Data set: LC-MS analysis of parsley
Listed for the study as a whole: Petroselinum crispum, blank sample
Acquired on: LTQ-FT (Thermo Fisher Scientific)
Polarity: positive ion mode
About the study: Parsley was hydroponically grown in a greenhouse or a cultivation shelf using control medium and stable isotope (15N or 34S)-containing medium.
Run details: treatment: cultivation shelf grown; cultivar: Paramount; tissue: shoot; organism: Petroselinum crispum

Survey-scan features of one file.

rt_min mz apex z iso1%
41.51 309.1907 4.7e4 - -
41.51 585.2339 3.8e4 - -
41.57 482.2591 1.4e5 - -
41.57 389.2167 1.2e5 - -
41.57 685.4018 6.5e4 - -
41.57 447.2224 5.3e4 - -
41.57 335.2055 4.1e4 - -
41.57 315.1800 2.8e4 - -
41.57 625.3068 2.5e4 - -
41.57 403.1613 2.5e4 - -
41.61 399.1643 7.3e4 - -
41.61 512.2344 6.6e4 - -
41.61 547.2358 5.6e4 - -
41.61 333.1906 4.3e4 - -
41.61 350.2172 3.4e4 - -
41.68 542.2434 2.0e5 - -
41.68 425.1438 1.8e5 - -
41.68 768.2735 1.0e5 - -
41.68 245.0808 9.4e4 - -
41.68 562.9534 5.9e4 - -
41.68 309.1328 5.8e4 - -
41.68 673.2190 4.1e4 - -
41.68 352.1598 3.5e4 - -
41.73 751.2444 9.6e4 - -
41.73 677.1665 8.1e4 - -
41.73 499.2388 7.5e4 - -
41.73 442.1698 5.9e4 - -
41.73 765.2238 5.8e4 - -
41.73 516.9718 5.2e4 - -
41.79 323.2062 1.9e5 - -
41.79 781.3495 1.8e5 1 37
41.79 349.0889 1.0e5 - -
41.79 478.2285 1.0e5 - -
41.79 472.2753 1.0e5 - -
41.79 612.6476 4.9e4 - -
41.79 517.1156 4.7e4 - -
41.79 206.0810 4.6e4 - -
41.79 563.1768 4.2e4 - -
41.79 835.2276 3.2e4 - -
41.79 560.7664 2.3e4 - -
